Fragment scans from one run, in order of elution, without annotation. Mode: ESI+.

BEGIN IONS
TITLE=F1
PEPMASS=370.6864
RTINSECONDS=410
243.106 100
105.041 64
237.106 59
245.103 34
266.110 34
368.381 33
236.096 25
368.418 11
257.104 11
244.111 10
238.112 10
252.111 10
122.071 7
229.106 7
231.105 6
273.118 6
258.107 4
106.044 3
103.026 3
221.073 3
259.119 3
END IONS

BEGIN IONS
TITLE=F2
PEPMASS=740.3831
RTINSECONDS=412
619.291 100
559.269 75
620.294 43
560.272 30
587.265 15
621.299 9
588.269 7
561.279 6
459.212 3
711.218 2
462.208 2
END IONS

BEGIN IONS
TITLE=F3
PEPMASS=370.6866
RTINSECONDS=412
368.381 100
243.105 94
105.042 60
237.105 49
266.110 34
245.103 24
236.096 18
252.110 9
238.110 8
130.134 8
273.118 7
257.102 7
229.106 7
312.316 7
122.070 6
106.045 6
244.111 6
258.107 4
231.101 4
267.112 3
217.104 3
265.114 3
END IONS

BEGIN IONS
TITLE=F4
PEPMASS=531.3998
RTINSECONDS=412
191.085 100
209.098 18
253.090 16
192.089 10
253.140 8
531.400 6
237.065 3
529.426 2
254.096 2
210.102 2
END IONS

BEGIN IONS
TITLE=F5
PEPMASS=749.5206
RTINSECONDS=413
749.520 100
495.290 24
496.294 7
746.564 6
633.308 4
747.558 3
559.269 3
311.247 3
746.682 2
747.682 2
498.316 2
662.370 2
254.236 2
472.241 1
116.044 1
497.293 1
237.208 1
473.306 1
745.562 1
312.251 1
528.366 1
419.270 1
END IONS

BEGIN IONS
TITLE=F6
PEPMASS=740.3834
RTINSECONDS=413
619.291 100
559.270 78
620.294 45
560.271 33
587.264 18
621.296 9
561.277 7
588.268 7
311.247 5
566.283 4
473.232 3
459.216 2
740.384 2
711.221 2
END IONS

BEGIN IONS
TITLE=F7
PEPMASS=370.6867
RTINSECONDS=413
368.381 100
243.106 58
105.042 37
237.105 29
266.110 19
245.104 14
236.097 13
312.315 8
130.133 7
257.104 7
273.118 6
244.112 6
238.112 5
252.110 5
231.106 5
122.070 4
229.107 3
106.045 3
281.141 3
338.216 3
313.319 2
251.108 2
END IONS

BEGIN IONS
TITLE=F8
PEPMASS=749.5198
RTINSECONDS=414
749.519 100
495.290 22
633.308 8
559.269 8
496.293 6
746.563 6
311.246 4
747.567 3
587.263 2
746.678 2
312.251 2
560.267 2
714.214 1
497.297 1
662.367 1
237.207 1
254.235 1
498.318 1
472.237 1
745.556 1
747.682 1
473.305 1
END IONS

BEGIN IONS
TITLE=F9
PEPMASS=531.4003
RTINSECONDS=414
191.085 100
209.097 17
253.090 15
192.089 10
531.402 6
253.140 5
237.065 3
254.094 3
END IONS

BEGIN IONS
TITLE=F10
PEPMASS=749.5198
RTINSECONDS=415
749.519 100
495.290 27
559.270 20
633.307 16
496.294 9
746.563 8
311.248 5
587.265 3
747.562 3
498.314 2
714.221 2
747.692 2
355.084 2
497.297 2
746.685 2
473.306 2
640.183 2
560.273 2
668.177 2
634.308 1
254.235 1
237.206 1
END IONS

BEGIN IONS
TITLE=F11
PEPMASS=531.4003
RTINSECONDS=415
191.085 100
253.091 17
209.097 15
192.089 11
531.398 6
253.140 4
254.093 3
237.064 2
210.101 2
END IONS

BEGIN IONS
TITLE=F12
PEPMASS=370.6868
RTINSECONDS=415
368.381 100
243.106 16
105.041 11
237.105 8
312.316 7
130.134 6
245.104 5
236.097 4
266.111 4
244.109 2
END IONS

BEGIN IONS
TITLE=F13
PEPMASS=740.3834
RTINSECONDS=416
619.291 100
559.269 69
620.294 40
560.272 28
587.264 18
621.297 10
588.269 6
711.218 6
740.380 6
561.278 5
311.248 5
637.181 4
713.217 4
566.286 4
665.174 3
459.216 3
589.273 3
738.504 2
639.177 2
737.502 2
END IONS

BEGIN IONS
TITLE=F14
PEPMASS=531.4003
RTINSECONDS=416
191.085 100
253.091 16
209.097 14
192.089 11
531.398 5
253.140 2
237.064 2
END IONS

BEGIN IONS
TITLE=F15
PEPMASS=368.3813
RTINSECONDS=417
368.381 100
312.316 19
130.134 12
243.105 11
105.041 10
237.104 6
256.249 5
236.096 4
245.103 4
313.318 3
229.104 2
231.104 2
217.106 1
266.110 1
251.103 1
252.113 1
257.255 1
214.082 1
131.138 1
238.109 1
222.099 1
244.109 1
END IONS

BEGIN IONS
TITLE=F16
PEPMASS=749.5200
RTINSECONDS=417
749.519 100
633.307 37
559.269 35
495.289 24
746.563 9
496.293 7
587.264 7
355.085 5
560.271 5
747.562 4
311.249 4
634.310 3
746.686 2
498.313 2
747.684 2
312.253 2
714.225 2
254.235 1
473.308 1
474.222 1
745.558 1
497.298 1
END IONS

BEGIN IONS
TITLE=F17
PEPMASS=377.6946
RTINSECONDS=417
243.106 100
237.105 84
105.041 84
266.109 70
245.103 48
236.096 28
184.113 16
257.105 16
244.113 14
231.106 12
166.100 12
229.108 10
238.111 10
122.070 10
375.245 10
106.045 8
258.112 7
252.110 7
280.128 5
217.105 5
267.116 4
250.096 4
END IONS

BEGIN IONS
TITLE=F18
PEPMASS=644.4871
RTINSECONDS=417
390.255 100
290.233 71
346.263 66
644.486 45
391.258 25
372.243 17
347.267 15
291.238 14
377.222 9
136.012 7
641.473 5
254.233 4
642.474 4
373.245 3
392.259 3
348.269 2
132.040 2
378.227 2
END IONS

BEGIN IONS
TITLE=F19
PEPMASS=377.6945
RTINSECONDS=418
243.106 100
237.105 76
105.041 71
266.109 68
245.103 50
236.098 29
257.104 15
238.113 15
231.105 13
258.112 10
184.113 10
244.111 10
166.102 10
122.070 7
375.243 7
229.106 7
106.045 6
267.114 6
252.108 4
246.105 3
280.126 3
END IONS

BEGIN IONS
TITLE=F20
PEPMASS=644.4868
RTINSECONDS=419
390.255 100
346.263 70
290.234 52
644.485 34
391.257 25
372.244 17
347.267 15
291.239 11
136.012 10
377.223 8
254.235 5
373.247 5
641.474 4
392.261 3
642.480 3
641.208 2
END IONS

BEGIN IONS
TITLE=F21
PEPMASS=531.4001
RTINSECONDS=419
191.085 100
209.097 13
253.089 13
192.089 12
531.398 6
253.140 5
528.382 3
529.417 3
105.041 2
END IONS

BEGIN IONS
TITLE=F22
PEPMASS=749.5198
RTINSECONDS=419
633.308 100
559.270 95
749.521 57
587.264 18
495.291 12
560.274 11
746.563 9
634.310 7
355.083 4
747.550 4
746.681 3
496.290 3
459.217 2
311.250 2
473.230 2
END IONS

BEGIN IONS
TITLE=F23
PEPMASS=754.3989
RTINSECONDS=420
559.269 100
633.307 100
634.310 49
560.273 42
587.265 17
561.277 10
635.313 10
588.267 7
752.542 4
355.084 4
473.228 2
459.214 2
751.531 2
END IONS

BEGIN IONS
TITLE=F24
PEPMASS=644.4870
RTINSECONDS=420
390.255 100
346.263 72
290.234 42
644.487 28
391.257 23
372.244 16
347.267 16
291.238 7
136.012 7
254.233 6
377.223 5
373.246 5
641.473 3
392.264 3
641.214 2
642.213 2
642.475 2
END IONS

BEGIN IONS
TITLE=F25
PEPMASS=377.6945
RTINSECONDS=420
105.041 100
243.105 98
237.105 91
266.109 70
245.104 58
236.098 27
257.103 22
184.114 19
238.111 16
244.110 16
231.106 13
166.102 13
258.110 12
122.070 11
252.110 9
106.045 8
375.246 7
267.112 5
229.108 4
103.026 4
217.109 3
138.103 3
END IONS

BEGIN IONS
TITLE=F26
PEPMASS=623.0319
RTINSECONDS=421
623.031 100
540.003 78
477.986 29
558.014 27
393.963 17
475.989 15
455.983 15
415.965 11
413.971 11
541.007 9
331.944 7
621.448 6
351.951 6
289.931 6
457.978 5
478.984 4
269.924 3
559.020 3
END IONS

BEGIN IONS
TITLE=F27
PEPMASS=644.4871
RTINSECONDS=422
390.254 100
346.263 60
290.234 40
391.257 26
644.487 24
372.243 17
347.266 16
291.237 8
136.012 8
377.222 6
254.234 4
562.294 4
641.213 4
642.216 4
373.248 4
392.260 3
641.476 3
417.254 2
642.480 2
348.267 2
563.292 2
END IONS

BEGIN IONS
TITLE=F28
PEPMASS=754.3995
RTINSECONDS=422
633.307 100
559.269 82
634.310 45
560.272 37
587.265 15
635.314 11
561.276 8
588.268 5
459.215 3
752.540 2
355.084 2
END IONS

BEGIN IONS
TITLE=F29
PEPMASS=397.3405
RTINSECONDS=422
394.397 100
395.401 89
109.037 27
130.134 24
397.344 20
97.035 19
105.042 9
198.167 7
395.347 6
212.184 6
69.036 5
131.137 5
394.341 5
156.115 4
226.200 4
83.053 4
142.100 3
95.055 3
240.218 3
338.330 2
213.185 2
254.233 2
END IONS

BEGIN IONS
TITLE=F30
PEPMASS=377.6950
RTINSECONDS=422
243.106 100
105.041 79
237.105 78
266.109 70
245.103 51
236.097 22
184.114 16
244.111 14
238.112 14
166.102 12
375.244 11
257.103 10
231.105 9
258.111 9
122.070 7
229.106 5
267.115 5
252.110 5
280.126 3
103.025 3
END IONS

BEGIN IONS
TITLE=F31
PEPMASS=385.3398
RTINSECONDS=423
109.037 100
97.035 63
385.339 35
123.054 17
367.328 11
95.055 8
110.040 8
135.092 7
163.090 7
159.095 6
107.058 6
109.072 6
81.037 5
149.110 5
121.075 5
145.077 5
133.076 4
147.094 4
177.107 4
161.111 4
255.197 4
79.022 4
END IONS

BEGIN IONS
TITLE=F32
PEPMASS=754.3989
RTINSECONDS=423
633.307 100
559.269 96
634.310 46
560.273 38
587.264 17
635.313 10
561.277 9
588.267 7
752.544 4
459.214 2
751.530 2
473.228 2
628.457 2
END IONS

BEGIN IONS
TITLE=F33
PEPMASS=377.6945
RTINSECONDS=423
243.106 100
105.041 72
237.105 71
266.110 69
245.103 53
184.114 24
166.101 23
236.096 18
238.112 15
244.110 13
257.104 12
375.244 12
122.070 9
229.106 8
106.046 8
258.111 8
267.114 7
231.104 6
230.115 4
222.099 4
280.127 4
217.103 4
END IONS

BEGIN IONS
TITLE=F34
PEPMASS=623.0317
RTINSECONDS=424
623.032 100
540.004 84
477.986 33
558.015 26
393.963 18
475.989 17
455.984 14
621.449 12
415.966 11
413.971 11
541.008 10
331.944 9
351.952 7
457.979 5
289.931 5
291.927 4
333.939 4
END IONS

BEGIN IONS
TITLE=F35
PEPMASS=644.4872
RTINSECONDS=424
390.254 100
644.491 67
346.263 63
290.233 56
641.210 44
254.235 43
417.257 39
642.219 35
562.291 35
642.480 21
391.259 20
372.242 19
563.297 17
641.477 17
320.208 16
461.234 14
374.333 13
136.013 12
387.247 10
347.267 10
418.259 9
198.167 9
END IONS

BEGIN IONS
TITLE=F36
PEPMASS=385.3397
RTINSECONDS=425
109.037 100
97.035 58
385.339 35
123.054 19
110.040 10
367.327 10
95.055 9
109.073 8
159.095 7
81.038 6
98.039 6
133.076 6
135.092 6
107.057 5
121.075 5
149.109 5
173.112 5
145.077 5
147.093 4
161.111 4
177.108 4
123.091 4
END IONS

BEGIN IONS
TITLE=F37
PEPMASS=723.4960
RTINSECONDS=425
723.495 100
499.240 37
611.368 35
559.269 19
633.308 17
419.271 14
612.371 11
500.244 9
634.313 8
375.242 8
560.272 8
587.264 3
420.276 3
613.372 2
561.273 2
116.043 2
501.247 2
635.312 2
331.084 2
588.267 1
721.187 1
352.277 1
END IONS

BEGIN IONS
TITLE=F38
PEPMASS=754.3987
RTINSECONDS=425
633.307 100
559.269 84
634.311 45
560.272 38
587.264 17
635.311 11
588.270 8
561.278 8
752.544 4
754.402 4
751.536 3
355.084 3
END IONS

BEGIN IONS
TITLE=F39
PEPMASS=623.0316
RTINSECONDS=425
623.032 100
540.004 89
477.986 34
558.015 27
475.990 19
393.963 17
621.450 17
455.983 16
415.967 12
413.970 12
331.945 11
541.007 9
351.952 8
289.931 6
457.979 5
353.947 5
333.938 4
253.202 4
478.983 4
559.020 4
END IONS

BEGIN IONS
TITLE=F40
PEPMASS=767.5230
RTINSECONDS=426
767.523 100
655.395 22
543.265 19
463.297 9
656.396 7
544.272 4
764.548 4
419.272 3
464.308 3
401.262 3
765.529 3
509.305 3
325.267 2
498.317 2
510.310 2
657.398 2
402.267 1
254.230 1
480.370 1
765.445 1
268.248 1
95.057 1
END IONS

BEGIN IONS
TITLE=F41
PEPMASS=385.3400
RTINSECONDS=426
109.037 100
97.035 60
385.339 39
123.054 22
367.328 13
110.040 11
109.073 7
135.093 6
81.038 6
163.089 6
173.112 6
95.056 6
159.096 5
121.074 5
177.107 5
145.078 5
133.077 5
147.093 5
107.058 5
149.109 5
98.039 4
241.181 4
END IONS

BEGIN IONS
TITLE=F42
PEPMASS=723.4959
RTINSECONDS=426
723.495 100
499.240 36
611.369 35
559.270 28
633.307 27
419.271 14
634.309 14
560.273 13
612.372 12
500.243 9
587.264 5
375.244 5
635.312 4
420.276 3
561.280 2
613.377 2
331.081 2
501.248 2
588.266 2
337.207 1
116.043 1
721.186 1
END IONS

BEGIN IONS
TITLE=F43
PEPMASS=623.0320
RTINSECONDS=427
623.032 100
540.004 91
477.986 35
558.015 28
621.450 20
393.965 18
455.984 18
475.990 17
413.970 14
415.966 12
541.006 10
331.945 10
351.951 8
289.932 6
457.980 6
333.940 4
353.946 4
478.986 4
253.202 4
END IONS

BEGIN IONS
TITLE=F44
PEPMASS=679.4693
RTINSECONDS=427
679.468 100
455.213 78
567.341 50
375.245 19
456.216 16
568.345 14
331.215 11
374.260 9
116.043 6
376.247 5
677.487 4
352.275 4
457.222 3
254.237 3
569.350 3
398.273 2
290.233 2
398.390 2
646.455 2
105.043 2
676.514 2
311.283 2
END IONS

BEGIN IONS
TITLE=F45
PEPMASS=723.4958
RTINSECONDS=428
723.496 100
559.269 42
499.240 41
633.307 36
611.369 34
560.272 18
634.311 17
419.272 14
612.372 11
500.243 11
587.263 7
635.313 6
420.273 5
561.277 4
588.268 3
375.245 3
613.376 2
331.082 2
721.528 2
501.246 2
382.325 2
337.208 2
END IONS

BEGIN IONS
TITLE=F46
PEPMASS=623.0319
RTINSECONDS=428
623.032 100
540.004 91
477.985 32
558.015 27
621.450 19
475.990 17
393.964 17
455.983 14
413.971 13
415.967 12
541.008 10
331.945 9
351.952 7
457.980 4
289.932 4
253.203 4
478.987 4
333.940 4
END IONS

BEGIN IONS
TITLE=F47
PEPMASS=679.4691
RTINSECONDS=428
679.468 100
455.212 76
567.340 51
375.243 20
456.216 19
568.346 18
374.259 5
331.214 4
569.348 4
457.219 4
398.275 3
376.247 3
254.236 2
677.492 2
116.043 2
646.456 2
END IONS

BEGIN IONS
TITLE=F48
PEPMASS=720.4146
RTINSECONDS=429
559.269 100
633.307 96
634.309 46
499.241 43
611.369 41
560.272 40
587.263 19
419.272 16
561.277 10
635.314 10
612.372 9
494.381 9
351.111 9
500.242 8
588.267 6
464.332 5
717.525 5
495.386 4
717.581 4
420.274 4
580.419 4
718.559 4
END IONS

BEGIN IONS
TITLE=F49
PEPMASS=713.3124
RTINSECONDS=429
667.268 100
593.231 85
668.271 54
669.267 50
594.234 35
621.226 34
713.311 30
595.230 30
461.284 26
711.519 18
710.505 17
670.269 14
622.234 14
355.062 11
494.382 11
351.115 10
623.228 10
268.251 9
497.276 8
596.236 8
464.331 7
105.041 6
END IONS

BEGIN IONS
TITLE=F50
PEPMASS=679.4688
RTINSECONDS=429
679.468 100
455.213 96
567.341 53
375.243 26
456.216 22
568.344 20
376.247 7
398.276 4
569.349 3
457.220 3
331.215 3
374.259 3
646.458 2
END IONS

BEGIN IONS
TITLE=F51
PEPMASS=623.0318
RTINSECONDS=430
623.032 100
540.004 84
477.985 34
558.016 27
393.964 19
475.989 18
455.983 15
621.449 14
413.971 11
415.968 11
331.944 11
541.006 9
351.952 7
289.931 6
457.980 5
478.984 4
395.961 4
END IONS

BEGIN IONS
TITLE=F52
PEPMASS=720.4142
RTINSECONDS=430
559.269 100
633.307 100
560.273 43
634.312 41
499.243 18
611.369 17
587.264 17
561.278 11
635.315 10
419.271 9
588.267 8
494.379 8
382.324 6
497.277 4
580.420 4
718.531 4
351.113 4
500.244 4
717.528 4
612.373 3
473.232 3
495.385 3
END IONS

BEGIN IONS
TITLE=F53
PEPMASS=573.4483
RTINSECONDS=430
573.448 100
205.102 60
319.214 51
293.153 15
571.430 12
206.105 8
320.218 7
570.410 4
502.462 3
105.042 3
251.146 3
294.158 3
321.226 3
295.141 2
134.072 2
317.198 2
501.393 2
535.266 2
235.114 2
414.364 1
326.333 1
END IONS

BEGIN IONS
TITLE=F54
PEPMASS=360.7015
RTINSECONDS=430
243.106 100
237.105 60
245.103 60
266.109 43
236.097 22
257.103 16
244.110 14
258.113 10
231.103 9
252.111 9
229.108 8
238.112 7
246.109 5
267.113 4
167.972 3
105.043 3
88.080 3
259.109 3
230.109 3
228.082 2
122.069 2
235.106 2
END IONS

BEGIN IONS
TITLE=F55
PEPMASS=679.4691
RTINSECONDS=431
679.469 100
455.213 93
567.342 49
456.216 24
375.243 22
568.345 16
376.247 6
398.275 4
569.352 3
457.219 3
405.159 2
646.454 2
146.959 2
END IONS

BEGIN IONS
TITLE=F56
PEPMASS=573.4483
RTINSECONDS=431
573.447 100
319.215 49
205.102 23
293.153 11
320.218 11
571.433 10
206.106 3
134.072 2
294.159 2
502.461 2
570.418 2
105.042 1
501.386 1
321.227 1
295.147 1
414.365 1
474.426 1
317.193 1
535.268 1
END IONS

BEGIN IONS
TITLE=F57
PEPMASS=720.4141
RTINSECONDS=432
633.308 100
559.270 95
634.312 47
560.272 37
587.267 17
499.239 10
635.313 10
561.277 8
611.370 8
494.380 8
588.267 8
382.326 7
580.420 5
718.527 5
497.275 4
419.272 4
717.529 4
495.386 3
473.231 3
581.421 3
508.397 3
500.249 3
END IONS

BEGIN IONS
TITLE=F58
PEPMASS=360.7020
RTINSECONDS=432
243.105 100
237.105 68
245.104 51
266.109 38
236.097 27
257.106 20
244.111 12
231.104 12
258.111 11
238.112 10
167.973 9
229.106 9
252.110 6
88.081 5
105.040 4
217.104 4
246.109 4
228.079 3
230.114 3
222.095 3
267.114 3
END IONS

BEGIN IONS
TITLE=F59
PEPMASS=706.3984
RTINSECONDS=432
619.291 100
559.270 82
620.295 45
560.273 34
587.265 22
621.296 11
588.268 7
703.509 6
561.275 6
704.533 4
459.213 3
268.251 3
706.394 3
254.234 3
473.230 2
622.303 2
276.220 2
589.279 2
END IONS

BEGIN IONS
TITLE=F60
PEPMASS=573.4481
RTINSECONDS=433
573.448 100
319.215 52
205.102 19
320.218 12
571.432 7
293.153 4
321.224 3
206.106 2
502.461 1
105.042 1
317.199 1
END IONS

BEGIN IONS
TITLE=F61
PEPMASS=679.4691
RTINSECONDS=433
679.468 100
455.213 81
567.341 44
375.244 20
568.344 17
456.215 17
376.245 6
398.275 4
457.220 3
405.158 3
569.347 3
677.498 2
254.234 2
676.511 2
646.460 2
END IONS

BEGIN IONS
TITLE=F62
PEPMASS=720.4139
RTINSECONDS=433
559.269 100
633.307 89
634.310 45
560.273 38
587.266 16
561.277 9
635.315 9
717.527 8
382.326 7
588.270 6
580.421 6
499.239 5
718.531 4
611.363 4
622.465 4
636.485 3
497.280 3
494.380 3
508.399 3
473.229 3
459.217 2
383.331 2
END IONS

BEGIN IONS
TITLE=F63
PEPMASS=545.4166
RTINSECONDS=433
191.086 100
545.415 16
192.089 12
319.214 8
267.108 5
223.114 3
543.439 3
209.096 2
END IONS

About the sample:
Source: Lyngbya sp.
Mass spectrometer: impact HD
Setting: Puerto Rico
Material: cyanobacterial biomass
Extract: dichloromethane-methanol (2:1)
Project: Moorena bouillonii extracts
Tags: Cyanobacterium, Moorena bouillonii
MassIVE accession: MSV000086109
